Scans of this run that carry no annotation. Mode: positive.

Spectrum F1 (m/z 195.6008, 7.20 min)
97.976   40 | 98.980   43 | 111.032   46 | 129.012   64 | 129.065   70 | 133.061   43 | 136.988   42 | 137.074   53 | 138.052   36 | 145.109   50 | 147.074   48 | 148.063   46 | 154.999   77 | 156.080   92 | 159.069   42 | 161.092   39 | 165.092   45 | 165.909   52 | 168.079   47 | 174.972   100 | 175.090   46 | 177.083   44 | 177.108   41 | 177.127   41 | 179.079   45 | 184.095   51 | 187.009   38 | 193.096   75

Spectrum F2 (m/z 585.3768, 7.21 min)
121.099   4 | 136.125   4 | 141.097   3 | 147.082   4 | 163.071   3 | 182.064   3 | 199.058   3 | 205.070   3 | 234.853   4 | 254.910   3 | 293.171   100 | 294.174   11 | 295.071   3 | 295.179   10 | 297.091   3 | 313.220   3 | 315.192   13 | 316.197   3 | 319.222   3 | 331.264   3 | 358.836   3 | 365.087   3 | 366.869   3 | 371.155   3 | 375.245   4 | 403.324   4 | 424.816   3 | 517.245   3

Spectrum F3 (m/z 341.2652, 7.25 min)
101.909   40 | 107.052   36 | 113.062   43 | 115.095   45 | 121.099   44 | 127.986   42 | 133.070   45 | 134.077   37 | 136.116   41 | 136.990   40 | 154.979   36 | 160.133   33 | 181.034   35 | 185.073   38 | 201.071   39 | 222.941   41 | 227.061   35 | 229.117   53 | 232.015   33 | 244.920   41 | 256.192   37 | 271.115   33 | 291.169   42 | 293.094   40 | 323.267   34 | 324.360   83 | 338.860   34 | 341.267   100

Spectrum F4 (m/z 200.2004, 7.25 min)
109.117   4 | 116.986   35 | 120.954   32 | 122.948   22 | 124.027   26 | 128.062   34 | 135.075   17 | 138.949   38 | 139.003   31 | 140.948   33 | 141.083   30 | 144.946   40 | 153.102   14 | 156.960   34 | 156.977   34 | 158.969   100 | 163.134   26 | 167.088   43 | 173.050   27 | 174.969   34 | 174.987   34 | 184.967   22 | 194.988   34 | 195.068   27

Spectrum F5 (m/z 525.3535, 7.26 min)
83.032   13 | 118.093   13 | 133.081   17 | 186.120   14 | 223.182   15 | 233.181   11 | 258.278   18 | 259.279   12 | 269.244   13 | 276.129   11 | 280.122   12 | 283.145   14 | 284.332   16 | 293.171   17 | 294.176   21 | 310.160   11 | 332.232   14 | 358.149   13 | 393.681   12 | 433.329   11 | 437.878   12 | 441.680   11 | 472.281   11 | 503.102   11 | 522.596   17 | 523.325   17 | 523.661   13 | 525.348   100

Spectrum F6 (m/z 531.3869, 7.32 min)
133.087   6 | 144.073   7 | 164.071   7 | 173.163   8 | 196.102   7 | 207.088   8 | 245.067   7 | 249.188   6 | 251.121   7 | 258.165   8 | 259.126   7 | 263.120   7 | 265.110   7 | 267.162   7 | 277.162   7 | 279.178   7 | 303.119   7 | 315.189   7 | 366.204   7 | 375.251   8 | 407.220   7 | 410.189   9 | 419.265   7 | 439.284   7 | 493.379   7 | 510.016   6 | 529.354   9 | 531.386   100

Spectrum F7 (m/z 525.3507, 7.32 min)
123.041   18 | 137.093   20 | 140.170   24 | 177.108   36 | 178.119   19 | 185.114   19 | 199.045   26 | 222.888   25 | 227.089   19 | 273.135   21 | 273.178   19 | 274.182   19 | 279.125   22 | 285.334   21 | 293.184   37 | 294.160   19 | 315.189   24 | 327.198   33 | 331.196   21 | 376.247   20 | 381.687   22 | 409.267   30 | 468.342   19 | 503.166   24 | 509.396   20 | 522.829   21 | 523.278   21 | 525.351   100

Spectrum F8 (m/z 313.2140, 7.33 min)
95.084   40 | 98.983   30 | 107.081   49 | 109.099   37 | 127.132   36 | 138.132   30 | 140.989   100 | 145.066   39 | 145.100   41 | 147.121   51 | 153.073   40 | 165.085   48 | 165.128   41 | 177.161   84 | 187.115   47 | 187.148   26 | 201.069   44 | 219.086   39 | 221.153   28 | 224.102   42 | 237.137   45 | 244.915   43 | 252.150   36 | 254.145   48 | 264.093   40 | 276.898   51 | 284.165   45 | 294.924   48

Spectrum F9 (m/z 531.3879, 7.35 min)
92.959   8 | 102.066   7 | 103.040   6 | 115.074   13 | 139.074   8 | 149.098   8 | 177.114   6 | 205.151   6 | 218.130   10 | 233.081   6 | 263.130   14 | 277.103   6 | 278.988   8 | 286.309   8 | 291.149   8 | 300.246   7 | 321.192   8 | 351.220   8 | 410.971   7 | 433.969   7 | 445.194   6 | 445.278   6 | 465.254   7 | 474.291   7 | 497.330   7 | 504.296   6 | 529.445   7 | 531.387   100

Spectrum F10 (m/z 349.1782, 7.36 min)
107.086   62 | 123.078   47 | 139.972   60 | 148.109   41 | 154.999   38 | 157.100   48 | 159.112   37 | 171.032   89 | 171.099   48 | 174.004   47 | 174.906   52 | 176.100   42 | 176.883   37 | 176.975   37 | 179.139   80 | 182.997   55 | 199.081   40 | 206.967   38 | 207.059   44 | 211.042   47 | 219.212   37 | 238.874   40 | 239.118   37 | 288.164   55 | 310.200   56 | 332.330   42 | 347.205   60 | 349.182   100

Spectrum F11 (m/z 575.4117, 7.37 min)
179.065   8 | 181.087   7 | 223.099   8 | 232.902   7 | 233.111   8 | 263.129   6 | 287.141   8 | 297.247   9 | 298.252   8 | 300.887   7 | 304.124   6 | 309.199   8 | 331.224   7 | 334.044   7 | 349.180   17 | 350.175   7 | 357.246   7 | 360.814   8 | 364.836   6 | 392.864   7 | 420.801   7 | 434.134   7 | 445.336   9 | 509.286   8 | 515.309   8 | 528.779   8 | 573.376   9 | 575.411   100

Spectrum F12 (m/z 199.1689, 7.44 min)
101.962   44 | 107.050   52 | 113.945   44 | 120.950   35 | 126.934   39 | 129.062   37 | 130.043   52 | 131.044   35 | 138.953   100 | 140.953   52 | 141.969   47 | 143.000   29 | 147.109   10 | 151.009   37 | 156.966   78 | 158.970   31 | 169.078   53 | 174.971   78 | 177.034   28 | 194.988   33 | 197.050   32

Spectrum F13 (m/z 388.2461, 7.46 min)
107.089   56 | 108.897   38 | 110.067   40 | 111.042   67 | 121.101   41 | 131.085   46 | 134.103   40 | 138.048   45 | 143.107   48 | 148.111   45 | 176.108   40 | 182.048   40 | 194.121   56 | 195.126   42 | 227.179   41 | 236.164   39 | 241.104   41 | 261.157   50 | 275.135   56 | 276.120   100 | 276.170   64 | 313.939   42 | 318.902   49 | 328.900   52 | 333.169   46 | 347.262   43 | 357.240   42 | 388.247   63

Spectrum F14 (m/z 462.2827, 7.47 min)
150.129   43 | 186.128   52 | 191.131   39 | 194.086   37 | 202.121   53 | 206.996   39 | 209.114   38 | 220.135   43 | 231.119   38 | 248.123   90 | 249.125   36 | 265.096   38 | 266.136   62 | 277.126   36 | 277.186   43 | 291.139   37 | 309.245   35 | 349.174   54 | 350.155   100 | 351.154   41 | 365.244   47 | 385.190   36 | 400.245   63 | 401.321   47 | 402.271   48 | 403.268   39 | 418.242   39 | 462.285   88

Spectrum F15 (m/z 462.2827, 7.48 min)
123.038   32 | 141.973   33 | 148.042   27 | 151.118   31 | 177.084   26 | 177.113   26 | 193.084   26 | 195.063   34 | 208.130   26 | 209.123   28 | 216.100   28 | 220.103   32 | 220.139   41 | 226.142   27 | 237.158   36 | 248.123   39 | 266.133   60 | 290.134   30 | 308.199   28 | 314.178   27 | 343.164   26 | 350.155   39 | 353.116   27 | 400.248   100 | 402.265   35 | 403.263   64 | 447.342   26 | 460.265   59

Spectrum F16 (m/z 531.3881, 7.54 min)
76.033   12 | 117.089   12 | 122.119   14 | 133.105   14 | 134.085   15 | 158.020   12 | 177.084   12 | 192.147   12 | 205.085   14 | 236.133   12 | 251.123   12 | 255.120   13 | 292.240   12 | 305.055   14 | 336.184   13 | 365.201   21 | 377.228   13 | 389.165   14 | 417.310   12 | 420.014   12 | 440.047   12 | 471.318   12 | 475.388   12 | 489.328   13 | 528.359   20 | 529.342   13 | 529.384   15 | 531.385   100

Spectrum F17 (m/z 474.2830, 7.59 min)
47.944   48 | 107.089   49 | 115.961   47 | 163.070   50 | 175.133   49 | 179.066   58 | 187.055   60 | 207.057   100 | 219.136   52 | 220.136   51 | 233.123   57 | 238.140   47 | 282.202   47 | 287.162   94 | 297.102   52 | 302.133   51 | 304.169   58 | 319.254   58 | 323.117   54 | 363.161   80 | 364.365   48 | 375.250   49 | 393.313   50 | 397.160   48 | 414.262   57 | 415.290   53 | 428.294   52 | 457.349   67

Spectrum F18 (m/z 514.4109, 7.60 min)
143.083   11 | 143.104   13 | 174.069   13 | 195.102   11 | 202.165   11 | 207.062   13 | 224.242   11 | 230.139   45 | 231.149   12 | 237.149   12 | 255.069   11 | 286.199   20 | 289.111   12 | 290.167   12 | 316.153   11 | 334.700   11 | 335.268   13 | 342.262   100 | 343.266   11 | 344.273   16 | 345.346   11 | 355.829   12 | 398.326   29 | 399.330   16 | 402.278   15 | 403.281   11 | 411.285   11 | 514.410   29

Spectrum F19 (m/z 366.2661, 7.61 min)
92.053   51 | 93.072   66 | 96.051   53 | 107.085   54 | 121.103   89 | 134.094   100 | 148.111   99 | 149.100   55 | 149.133   53 | 150.061   59 | 153.938   57 | 154.182   53 | 167.124   50 | 176.105   99 | 182.983   51 | 194.117   61 | 198.963   59 | 203.057   50 | 208.108   53 | 212.136   55 | 225.071   61 | 231.037   49 | 239.940   49 | 249.096   48 | 279.156   52 | 280.256   53 | 306.179   51 | 335.206   57

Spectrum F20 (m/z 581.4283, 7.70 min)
71.912   2 | 150.094   3 | 170.107   2 | 171.024   3 | 175.134   2 | 180.119   2 | 190.085   3 | 215.118   3 | 221.920   2 | 223.161   2 | 233.078   2 | 237.112   2 | 251.061   2 | 267.187   2 | 301.143   2 | 302.208   100 | 303.214   24 | 304.216   2 | 305.137   2 | 310.194   2 | 341.181   3 | 363.291   2 | 389.246   2 | 439.221   2 | 481.286   2 | 505.341   2 | 519.276   2 | 540.034   2

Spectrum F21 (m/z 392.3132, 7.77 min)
108.043   26 | 123.116   31 | 134.064   23 | 139.897   21 | 141.157   22 | 144.063   26 | 173.053   21 | 178.119   30 | 196.088   22 | 219.136   24 | 220.115   21 | 224.102   24 | 240.941   23 | 253.029   23 | 262.179   100 | 263.179   30 | 267.162   56 | 285.174   38 | 303.180   27 | 303.219   22 | 304.229   26 | 305.142   26 | 321.153   21 | 322.195   22 | 324.106   21 | 332.817   22 | 373.233   26 | 390.309   24

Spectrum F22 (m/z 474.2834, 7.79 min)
148.117   20 | 155.076   22 | 171.084   23 | 174.128   31 | 176.111   19 | 184.892   20 | 185.141   20 | 202.121   97 | 203.131   21 | 220.132   52 | 222.146   23 | 231.153   19 | 238.145   29 | 239.148   38 | 242.112   19 | 269.303   19 | 302.139   51 | 303.183   28 | 304.133   19 | 323.171   22 | 336.231   19 | 361.159   19 | 362.159   38 | 387.334   29 | 409.895   19 | 414.262   66 | 415.271   29 | 474.286   100

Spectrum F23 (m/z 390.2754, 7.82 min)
109.104   51 | 114.130   43 | 123.905   48 | 125.098   54 | 135.114   52 | 142.054   44 | 149.021   100 | 154.957   56 | 173.050   77 | 180.108   42 | 181.079   45 | 183.064   40 | 211.149   43 | 215.106   47 | 241.191   47 | 251.124   51 | 267.184   51 | 316.174   40 | 317.255   39 | 319.215   40 | 323.189   43 | 327.122   49 | 333.238   39 | 354.157   47 | 357.273   39 | 373.202   45 | 388.184   41 | 388.237   63

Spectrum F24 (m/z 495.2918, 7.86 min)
109.098   30 | 115.069   25 | 139.084   32 | 152.116   27 | 167.075   30 | 177.100   26 | 204.179   26 | 205.159   26 | 210.790   32 | 211.128   27 | 226.072   29 | 234.182   26 | 249.090   27 | 263.190   27 | 266.004   26 | 297.036   27 | 321.132   30 | 336.223   29 | 397.306   28 | 404.828   26 | 427.211   28 | 433.269   27 | 435.279   26 | 477.264   26 | 492.408   26 | 493.278   63 | 493.357   26 | 495.288   100

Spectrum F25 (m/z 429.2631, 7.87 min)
109.103   100 | 141.088   61 | 150.132   64 | 151.030   58 | 158.962   62 | 167.103   71 | 188.014   67 | 191.108   58 | 199.078   68 | 208.976   75 | 211.982   62 | 237.106   62 | 251.025   68 | 261.176   58 | 271.111   65 | 297.132   58 | 315.205   62 | 317.261   68 | 327.226   62 | 331.177   64 | 365.178   59 | 374.256   68 | 381.149   62 | 385.267   68 | 413.195   61 | 427.223   72 | 427.371   62 | 429.262   81

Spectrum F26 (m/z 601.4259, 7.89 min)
97.066   49 | 159.130   42 | 166.130   50 | 175.958   45 | 186.123   85 | 191.100   42 | 207.128   46 | 215.144   100 | 224.117   43 | 227.220   51 | 233.164   72 | 234.185   92 | 244.164   47 | 249.106   42 | 291.237   43 | 293.139   44 | 331.217   45 | 347.179   58 | 347.250   64 | 348.260   43 | 389.245   48 | 454.370   42 | 491.788   42 | 499.240   50 | 533.587   44 | 561.355   58 | 584.464   46 | 599.453   51

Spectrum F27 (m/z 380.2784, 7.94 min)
48.897   39 | 109.104   50 | 111.080   37 | 119.087   79 | 121.061   35 | 130.118   39 | 147.118   40 | 156.168   42 | 163.068   45 | 177.164   35 | 178.113   36 | 187.147   39 | 194.113   37 | 203.100   44 | 203.137   45 | 209.074   37 | 213.091   44 | 245.120   39 | 248.911   40 | 293.172   51 | 295.190   41 | 297.184   47 | 307.151   43 | 307.204   46 | 311.189   68 | 319.339   35 | 329.205   100 | 331.184   44

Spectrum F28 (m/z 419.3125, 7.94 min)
123.039   92 | 123.080   54 | 158.057   56 | 171.063   49 | 185.019   55 | 191.070   60 | 219.142   48 | 241.113   68 | 249.159   58 | 254.814   61 | 275.095   47 | 293.142   53 | 293.174   55 | 295.201   58 | 305.170   48 | 309.132   48 | 311.191   100 | 315.212   56 | 329.094   49 | 345.154   54 | 348.357   64 | 349.174   53 | 353.116   53 | 380.955   64 | 399.257   55 | 417.258   60 | 417.315   54 | 417.330   61

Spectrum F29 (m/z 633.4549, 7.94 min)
154.967   41 | 155.006   33 | 161.094   39 | 161.114   32 | 226.950   46 | 255.209   34 | 279.121   42 | 282.074   30 | 287.128   32 | 287.195   33 | 302.214   37 | 305.245   37 | 321.223   34 | 322.134   40 | 333.132   31 | 347.228   32 | 351.294   34 | 359.360   42 | 363.203   36 | 384.182   34 | 389.188   30 | 392.399   33 | 432.315   30 | 433.209   30 | 492.326   36 | 613.390   37 | 631.415   33 | 633.448   100

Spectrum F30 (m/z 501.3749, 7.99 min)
97.103   10 | 123.115   8 | 143.107   9 | 148.034   8 | 149.063   8 | 151.032   9 | 165.090   12 | 175.101   8 | 181.119   16 | 196.107   9 | 210.077   8 | 221.039   8 | 242.292   8 | 242.953   8 | 249.140   9 | 258.165   8 | 270.156   8 | 271.158   8 | 286.333   8 | 293.886   8 | 319.257   10 | 329.199   8 | 347.276   8 | 373.156   8 | 415.276   9 | 416.030   9 | 424.226   9 | 501.378   100

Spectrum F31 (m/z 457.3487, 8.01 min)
125.060   5 | 153.089   5 | 157.017   5 | 170.168   5 | 183.134   6 | 192.155   5 | 208.151   5 | 209.109   5 | 223.077   6 | 227.091   5 | 228.187   4 | 230.163   6 | 243.132   5 | 244.151   6 | 273.259   4 | 285.000   5 | 286.073   5 | 301.018   5 | 305.179   5 | 318.283   5 | 328.209   5 | 340.341   5 | 344.134   5 | 385.255   4 | 405.036   4 | 413.892   6 | 427.321   5 | 457.348   100

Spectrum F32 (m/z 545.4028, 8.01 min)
109.971   15 | 149.060   11 | 175.106   11 | 181.076   12 | 238.791   12 | 250.130   13 | 251.167   11 | 263.124   17 | 267.118   12 | 271.085   11 | 275.161   11 | 292.266   12 | 333.270   11 | 343.190   11 | 361.154   11 | 363.169   11 | 365.201   11 | 375.265   11 | 392.721   11 | 392.950   12 | 435.199   12 | 441.237   11 | 470.349   13 | 483.322   11 | 485.359   17 | 528.435   11 | 543.354   11 | 545.400   100

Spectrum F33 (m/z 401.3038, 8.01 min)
69.967   14 | 97.026   11 | 97.934   12 | 111.038   12 | 121.094   10 | 153.054   100 | 154.048   14 | 159.041   13 | 172.142   17 | 203.063   13 | 219.121   10 | 227.133   10 | 247.068   12 | 247.121   13 | 262.142   11 | 281.175   24 | 288.184   10 | 291.219   11 | 296.165   10 | 299.070   11 | 299.259   16 | 305.145   11 | 319.235   11 | 331.292   12 | 343.171   12 | 344.211   12 | 359.280   15 | 398.291   11

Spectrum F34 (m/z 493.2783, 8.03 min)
109.100   24 | 113.045   26 | 123.116   52 | 128.003   25 | 137.059   26 | 141.087   25 | 155.082   27 | 163.149   25 | 165.052   39 | 177.083   28 | 183.064   68 | 187.913   26 | 210.097   25 | 219.175   34 | 227.022   28 | 239.128   38 | 269.138   29 | 282.291   25 | 291.199   25 | 309.159   25 | 317.218   27 | 320.121   29 | 445.263   25 | 465.977   29 | 491.330   27 | 491.364   26 | 491.384   41 | 493.277   100

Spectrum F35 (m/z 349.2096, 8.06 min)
107.087   44 | 109.104   43 | 112.100   49 | 120.089   43 | 125.064   53 | 145.097   45 | 147.048   55 | 169.093   50 | 177.172   50 | 183.110   45 | 193.089   49 | 195.070   47 | 203.144   97 | 204.147   53 | 210.996   47 | 219.175   100 | 220.178   96 | 231.134   94 | 237.152   48 | 276.811   49 | 283.206   48 | 302.215   54 | 305.139   48 | 317.139   71 | 318.136   44 | 319.161   54 | 335.153   99 | 347.176   44

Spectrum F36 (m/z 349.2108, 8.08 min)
95.085   30 | 109.102   31 | 123.040   33 | 134.941   29 | 152.040   39 | 161.097   28 | 163.050   45 | 173.115   38 | 179.145   30 | 187.115   31 | 204.080   46 | 205.122   34 | 219.172   49 | 220.180   42 | 247.149   44 | 269.067   33 | 271.161   31 | 279.091   35 | 292.107   34 | 299.192   33 | 329.181   33 | 332.011   34 | 333.147   45 | 335.158   100 | 336.158   35 | 337.156   29 | 339.135   30 | 347.172   31

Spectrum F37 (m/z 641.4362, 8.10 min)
157.102   13 | 207.067   14 | 209.126   12 | 237.118   15 | 241.221   12 | 244.168   16 | 273.104   12 | 286.208   12 | 291.213   14 | 313.198   12 | 319.175   15 | 325.227   12 | 345.270   13 | 350.250   15 | 365.192   13 | 376.320   24 | 377.308   12 | 396.264   14 | 403.272   13 | 407.206   12 | 439.858   12 | 443.246   12 | 448.352   13 | 524.823   12 | 638.913   14 | 639.312   20 | 639.425   37 | 641.438   100

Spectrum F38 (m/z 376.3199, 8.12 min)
107.087   45 | 108.969   67 | 125.067   52 | 146.103   59 | 149.131   48 | 164.017   69 | 175.138   47 | 191.070   64 | 192.210   51 | 201.040   69 | 209.080   59 | 210.037   59 | 219.133   65 | 227.046   55 | 233.093   56 | 239.063   53 | 241.113   48 | 255.142   67 | 263.126   51 | 275.161   51 | 287.098   48 | 303.163   51 | 336.111   61 | 338.113   61 | 344.330   47 | 357.175   48 | 374.374   100 | 376.315   69

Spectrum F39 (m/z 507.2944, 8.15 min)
132.843   12 | 135.077   16 | 137.065   10 | 151.074   16 | 151.118   11 | 179.070   63 | 180.072   17 | 197.080   95 | 200.103   10 | 210.086   11 | 219.124   10 | 224.128   12 | 236.127   11 | 239.090   12 | 253.150   11 | 313.163   12 | 335.143   21 | 348.201   10 | 389.259   14 | 391.211   15 | 392.203   12 | 395.166   26 | 445.308   15 | 447.272   40 | 448.278   11 | 505.332   31 | 505.393   12 | 507.293   100

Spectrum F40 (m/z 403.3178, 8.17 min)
126.061   29 | 135.054   33 | 153.057   35 | 155.068   40 | 167.111   37 | 169.087   33 | 169.984   34 | 174.088   33 | 175.029   38 | 190.080   32 | 197.081   33 | 214.100   31 | 235.130   34 | 242.937   33 | 252.130   39 | 253.120   35 | 265.105   31 | 280.085   31 | 305.218   36 | 325.066   31 | 336.223   39 | 337.209   30 | 379.224   49 | 385.262   33 | 391.252   34 | 395.282   32 | 401.108   32 | 403.316   100

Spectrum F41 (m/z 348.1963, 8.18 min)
111.021   41 | 116.081   38 | 120.097   42 | 149.895   31 | 157.102   34 | 161.137   35 | 169.082   38 | 195.856   31 | 205.047   41 | 205.116   37 | 217.122   33 | 218.088   44 | 219.174   75 | 221.080   41 | 221.138   43 | 224.972   33 | 236.080   41 | 251.136   31 | 259.115   36 | 268.261   33 | 275.204   40 | 283.215   33 | 291.090   31 | 291.219   40 | 293.217   61 | 331.267   36 | 335.150   100 | 348.201   32

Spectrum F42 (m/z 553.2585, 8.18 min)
61.960   8 | 119.085   7 | 123.042   6 | 163.113   6 | 177.169   9 | 179.105   6 | 219.097   6 | 237.140   7 | 262.229   7 | 277.129   6 | 277.221   7 | 287.063   8 | 289.117   6 | 303.863   6 | 311.218   6 | 363.279   6 | 388.250   6 | 388.332   7 | 419.183   10 | 442.320   7 | 445.184   6 | 461.277   6 | 489.080   5 | 490.291   6 | 518.291   6 | 546.686   9 | 551.273   6 | 553.253   100

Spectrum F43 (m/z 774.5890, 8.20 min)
125.091   4 | 151.040   4 | 275.148   4 | 279.227   5 | 328.989   4 | 335.216   4 | 375.267   4 | 376.316   18 | 377.324   5 | 403.304   4 | 409.229   4 | 419.302   5 | 421.257   100 | 421.660   4 | 422.257   31 | 423.267   7 | 425.226   5 | 430.157   5 | 437.211   4 | 441.346   4 | 459.345   5 | 461.234   4 | 461.288   5 | 463.303   6 | 504.323   4 | 504.357   5 | 578.804   4 | 663.387   4

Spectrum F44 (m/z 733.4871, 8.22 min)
171.066   3 | 227.123   3 | 263.126   3 | 289.063   2 | 298.118   2 | 324.148   2 | 328.823   3 | 335.180   3 | 335.216   3 | 352.051   2 | 353.213   3 | 355.116   3 | 364.213   3 | 365.205   2 | 376.323   12 | 377.326   2 | 403.330   2 | 404.316   3 | 418.293   10 | 419.290   4 | 420.740   2 | 421.255   100 | 422.260   26 | 423.267   5 | 424.277   3 | 457.161   3 | 467.397   3 | 731.500   4

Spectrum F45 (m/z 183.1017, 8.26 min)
98.961   100 | 114.963   37 | 129.581   50 | 135.115   46

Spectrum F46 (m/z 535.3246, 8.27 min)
137.057   51 | 151.072   48 | 179.140   47 | 195.063   52 | 213.081   48 | 240.916   52 | 275.085   51 | 280.169   49 | 286.134   73 | 305.121   57 | 319.187   47 | 321.197   56 | 332.207   46 | 335.221   100 | 361.223   47 | 363.165   47 | 407.143   51 | 420.320   46 | 423.228   61 | 445.332   57 | 461.316   51 | 475.358   51 | 479.269   48 | 489.231   48 | 521.282   47 | 529.943   48 | 532.409   76 | 533.352   48

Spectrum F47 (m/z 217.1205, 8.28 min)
100.995   27 | 113.025   51 | 114.032   41 | 115.054   40 | 127.968   34 | 128.022   32 | 128.063   31 | 139.076   40 | 139.144   37 | 141.074   38 | 147.993   40 | 148.015   27 | 149.007   31 | 151.153   25 | 156.888   30 | 164.984   100 | 165.067   27 | 181.983   23 | 182.994   41 | 183.021   8 | 188.965   27 | 189.130   40 | 201.008   59 | 211.059   25 | 213.082   23

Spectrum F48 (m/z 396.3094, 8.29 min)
93.070   88 | 119.083   44 | 123.120   46 | 134.101   42 | 136.113   100 | 137.102   48 | 150.087   73 | 156.089   55 | 156.144   54 | 162.093   45 | 164.105   85 | 175.042   45 | 175.111   52 | 182.120   53 | 190.088   76 | 193.125   48 | 200.121   44 | 208.104   56 | 210.111   59 | 249.080   48 | 263.129   56 | 264.153   45 | 279.154   50 | 297.036   47 | 307.120   49 | 325.213   60 | 349.204   46 | 379.255   49

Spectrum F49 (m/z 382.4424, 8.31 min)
100.075   15 | 105.072   15 | 123.027   14 | 123.121   23 | 133.104   17 | 138.061   20 | 149.125   13 | 159.112   15 | 171.060   13 | 181.074   12 | 184.124   14 | 186.095   13 | 186.231   13 | 187.028   13 | 194.138   17 | 233.114   13 | 242.283   17 | 285.094   12 | 289.185   15 | 295.166   14 | 313.229   15 | 314.227   14 | 324.334   13 | 331.220   14 | 338.329   17 | 345.202   14 | 360.141   12 | 382.440   100

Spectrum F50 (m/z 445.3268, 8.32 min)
99.078   48 | 145.116   46 | 147.113   46 | 149.133   75 | 162.938   48 | 163.073   60 | 167.031   44 | 177.047   55 | 205.119   45 | 221.079   56 | 239.096   56 | 247.127   45 | 265.112   51 | 275.164   44 | 287.070   53 | 299.218   43 | 326.183   51 | 333.168   97 | 349.233   49 | 379.224   48 | 386.166   45 | 387.223   55 | 396.264   47 | 399.232   51 | 411.289   53 | 430.298   55 | 438.182   58 | 443.309   100

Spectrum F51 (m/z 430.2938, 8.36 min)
123.036   45 | 123.115   34 | 137.130   40 | 139.074   38 | 145.097   34 | 153.092   37 | 162.141   35 | 164.038   48 | 167.032   35 | 167.072   34 | 176.103   37 | 251.133   36 | 253.064   37 | 256.068   44 | 301.257   35 | 303.153   38 | 318.166   63 | 320.172   36 | 335.144   39 | 371.301   42 | 373.263   42 | 373.307   42 | 386.295   42 | 387.247   35 | 402.297   36 | 427.343   86 | 428.346   37 | 430.290   100

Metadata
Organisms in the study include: Acropora, Porites
Acquired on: maXis
Sample: setting: Millennium island; transect sample: E; method: maXis qTOF positive mode; extract: 70% methanol; material: coral or algae tissue disc
Title: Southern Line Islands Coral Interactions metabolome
